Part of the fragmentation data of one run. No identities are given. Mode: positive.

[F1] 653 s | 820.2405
m/z = 87.045 | h = 1.00
m/z = 203.131 | h = 0.65
m/z = 200.124 | h = 0.49
m/z = 261.175 | h = 0.41
m/z = 226.956 | h = 0.38
m/z = 229.146 | h = 0.34
m/z = 216.924 | h = 0.32
m/z = 81.032 | h = 0.26
m/z = 117.093 | h = 0.19
m/z = 157.127 | h = 0.18
m/z = 533.327 | h = 0.17
m/z = 258.174 | h = 0.16
m/z = 539.353 | h = 0.15
m/z = 319.211 | h = 0.15
m/z = 417.250 | h = 0.15
m/z = 457.279 | h = 0.15
m/z = 233.180 | h = 0.14
m/z = 473.276 | h = 0.14
m/z = 394.248 | h = 0.14
m/z = 287.188 | h = 0.13
m/z = 713.972 | h = 0.13
m/z = 243.944 | h = 0.13
m/z = 475.297 | h = 0.12
m/z = 818.602 | h = 0.12
m/z = 204.132 | h = 0.12
m/z = 510.844 | h = 0.12
m/z = 806.552 | h = 0.12
m/z = 452.285 | h = 0.11

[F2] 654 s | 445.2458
m/z = 445.248 | h = 1.00
m/z = 399.240 | h = 0.30
m/z = 443.335 | h = 0.27
m/z = 90.978 | h = 0.11
m/z = 158.968 | h = 0.10
m/z = 80.950 | h = 0.10
m/z = 107.969 | h = 0.07
m/z = 341.191 | h = 0.06
m/z = 299.169 | h = 0.06
m/z = 400.241 | h = 0.06

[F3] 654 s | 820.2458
m/z = 87.046 | h = 1.00
m/z = 203.132 | h = 0.75
m/z = 200.128 | h = 0.55
m/z = 226.955 | h = 0.43
m/z = 229.145 | h = 0.36
m/z = 287.190 | h = 0.34
m/z = 157.126 | h = 0.32
m/z = 175.137 | h = 0.31
m/z = 417.253 | h = 0.29
m/z = 475.292 | h = 0.25
m/z = 591.378 | h = 0.25
m/z = 117.092 | h = 0.23
m/z = 261.174 | h = 0.21
m/z = 258.170 | h = 0.18
m/z = 319.217 | h = 0.18
m/z = 457.279 | h = 0.18
m/z = 255.162 | h = 0.18
m/z = 204.132 | h = 0.18
m/z = 359.209 | h = 0.17
m/z = 820.240 | h = 0.17
m/z = 423.264 | h = 0.17
m/z = 452.287 | h = 0.17
m/z = 216.925 | h = 0.17
m/z = 158.969 | h = 0.17
m/z = 197.121 | h = 0.16
m/z = 684.470 | h = 0.16
m/z = 510.329 | h = 0.16
m/z = 816.878 | h = 0.15
m/z = 233.179 | h = 0.14
m/z = 81.033 | h = 0.14

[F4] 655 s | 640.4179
m/z = 640.418 | h = 1.00
m/z = 226.953 | h = 0.12
m/z = 158.968 | h = 0.11
m/z = 216.925 | h = 0.10
m/z = 87.045 | h = 0.09
m/z = 90.980 | h = 0.07
m/z = 617.417 | h = 0.06
m/z = 617.921 | h = 0.06

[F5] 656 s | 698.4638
m/z = 698.458 | h = 1.00
m/z = 226.955 | h = 0.51
m/z = 158.966 | h = 0.21
m/z = 216.927 | h = 0.08
m/z = 87.044 | h = 0.07
m/z = 362.929 | h = 0.07
m/z = 218.928 | h = 0.06
m/z = 675.951 | h = 0.05

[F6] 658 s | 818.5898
m/z = 815.548 | h = 1.00
m/z = 87.046 | h = 0.93
m/z = 815.043 | h = 0.81
m/z = 157.124 | h = 0.70
m/z = 203.130 | h = 0.52
m/z = 200.123 | h = 0.44
m/z = 226.956 | h = 0.44
m/z = 816.047 | h = 0.43
m/z = 175.136 | h = 0.39
m/z = 81.032 | h = 0.27
m/z = 229.149 | h = 0.23
m/z = 341.196 | h = 0.22
m/z = 261.175 | h = 0.22
m/z = 814.542 | h = 0.21
m/z = 117.094 | h = 0.21
m/z = 475.292 | h = 0.20
m/z = 533.336 | h = 0.19
m/z = 145.088 | h = 0.18
m/z = 177.125 | h = 0.18
m/z = 591.376 | h = 0.17
m/z = 771.521 | h = 0.17
m/z = 319.219 | h = 0.17
m/z = 417.248 | h = 0.17
m/z = 429.286 | h = 0.16
m/z = 786.019 | h = 0.15
m/z = 215.170 | h = 0.15
m/z = 707.459 | h = 0.14
m/z = 597.397 | h = 0.14
m/z = 815.474 | h = 0.14
m/z = 818.586 | h = 0.14

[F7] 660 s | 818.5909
m/z = 87.046 | h = 1.00
m/z = 157.125 | h = 0.68
m/z = 815.544 | h = 0.56
m/z = 815.046 | h = 0.53
m/z = 203.132 | h = 0.43
m/z = 99.082 | h = 0.38
m/z = 117.093 | h = 0.33
m/z = 258.169 | h = 0.27
m/z = 226.955 | h = 0.27
m/z = 229.146 | h = 0.25
m/z = 216.928 | h = 0.25
m/z = 233.179 | h = 0.24
m/z = 475.293 | h = 0.24
m/z = 417.254 | h = 0.22
m/z = 261.173 | h = 0.21
m/z = 816.050 | h = 0.20
m/z = 200.124 | h = 0.18
m/z = 394.253 | h = 0.18
m/z = 423.271 | h = 0.16
m/z = 452.286 | h = 0.14
m/z = 115.076 | h = 0.14
m/z = 649.415 | h = 0.14
m/z = 707.466 | h = 0.14
m/z = 510.340 | h = 0.14
m/z = 818.594 | h = 0.13
m/z = 539.358 | h = 0.13
m/z = 533.335 | h = 0.13
m/z = 429.291 | h = 0.12
m/z = 235.170 | h = 0.12
m/z = 816.555 | h = 0.12
m/z = 319.220 | h = 0.12
m/z = 481.309 | h = 0.12

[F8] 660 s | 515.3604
m/z = 515.363 | h = 1.00
m/z = 90.975 | h = 0.08
m/z = 158.967 | h = 0.06
m/z = 184.893 | h = 0.06
m/z = 513.426 | h = 0.05
m/z = 469.310 | h = 0.05
m/z = 513.348 | h = 0.04
m/z = 226.956 | h = 0.04

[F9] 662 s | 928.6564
m/z = 87.046 | h = 1.00
m/z = 203.132 | h = 0.67
m/z = 928.654 | h = 0.37
m/z = 261.171 | h = 0.31
m/z = 200.127 | h = 0.25
m/z = 226.956 | h = 0.23
m/z = 117.093 | h = 0.20
m/z = 258.168 | h = 0.18
m/z = 319.210 | h = 0.18
m/z = 216.927 | h = 0.13
m/z = 145.088 | h = 0.13
m/z = 309.282 | h = 0.13
m/z = 881.600 | h = 0.12
m/z = 229.143 | h = 0.11
m/z = 233.176 | h = 0.10
m/z = 399.246 | h = 0.10
m/z = 475.290 | h = 0.10
m/z = 926.658 | h = 0.10
m/z = 417.263 | h = 0.10
m/z = 99.082 | h = 0.08
m/z = 649.426 | h = 0.08
m/z = 283.263 | h = 0.08
m/z = 926.306 | h = 0.08
m/z = 823.543 | h = 0.08
m/z = 204.133 | h = 0.07

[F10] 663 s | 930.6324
m/z = 930.630 | h = 1.00
m/z = 87.046 | h = 0.22
m/z = 203.132 | h = 0.07
m/z = 928.144 | h = 0.06
m/z = 200.126 | h = 0.05
m/z = 261.172 | h = 0.05
m/z = 928.661 | h = 0.05
m/z = 216.927 | h = 0.04
m/z = 226.955 | h = 0.04
m/z = 420.885 | h = 0.03
m/z = 319.216 | h = 0.03
m/z = 341.194 | h = 0.02
m/z = 229.146 | h = 0.02
m/z = 591.381 | h = 0.02
m/z = 310.290 | h = 0.02
m/z = 117.093 | h = 0.02
m/z = 157.127 | h = 0.02
m/z = 417.246 | h = 0.02
m/z = 928.980 | h = 0.02
m/z = 283.268 | h = 0.02
m/z = 309.286 | h = 0.02
m/z = 352.901 | h = 0.02
m/z = 294.949 | h = 0.02
m/z = 139.075 | h = 0.02
m/z = 145.088 | h = 0.02
m/z = 187.167 | h = 0.01

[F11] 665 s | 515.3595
m/z = 515.361 | h = 1.00
m/z = 158.968 | h = 0.24
m/z = 226.955 | h = 0.06
m/z = 107.967 | h = 0.06
m/z = 469.326 | h = 0.05
m/z = 252.879 | h = 0.05

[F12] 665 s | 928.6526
m/z = 87.046 | h = 1.00
m/z = 203.132 | h = 0.46
m/z = 928.656 | h = 0.37
m/z = 200.127 | h = 0.35
m/z = 226.953 | h = 0.31
m/z = 309.284 | h = 0.26
m/z = 261.172 | h = 0.24
m/z = 283.266 | h = 0.18
m/z = 229.146 | h = 0.18
m/z = 145.089 | h = 0.17
m/z = 417.250 | h = 0.16
m/z = 233.179 | h = 0.16
m/z = 319.216 | h = 0.14
m/z = 117.090 | h = 0.14
m/z = 926.305 | h = 0.13
m/z = 926.668 | h = 0.12
m/z = 255.161 | h = 0.12
m/z = 352.900 | h = 0.11
m/z = 158.968 | h = 0.11
m/z = 204.136 | h = 0.10
m/z = 258.167 | h = 0.10
m/z = 881.593 | h = 0.10
m/z = 216.928 | h = 0.09
m/z = 157.124 | h = 0.07

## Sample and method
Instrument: maXis
Run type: blank
Method: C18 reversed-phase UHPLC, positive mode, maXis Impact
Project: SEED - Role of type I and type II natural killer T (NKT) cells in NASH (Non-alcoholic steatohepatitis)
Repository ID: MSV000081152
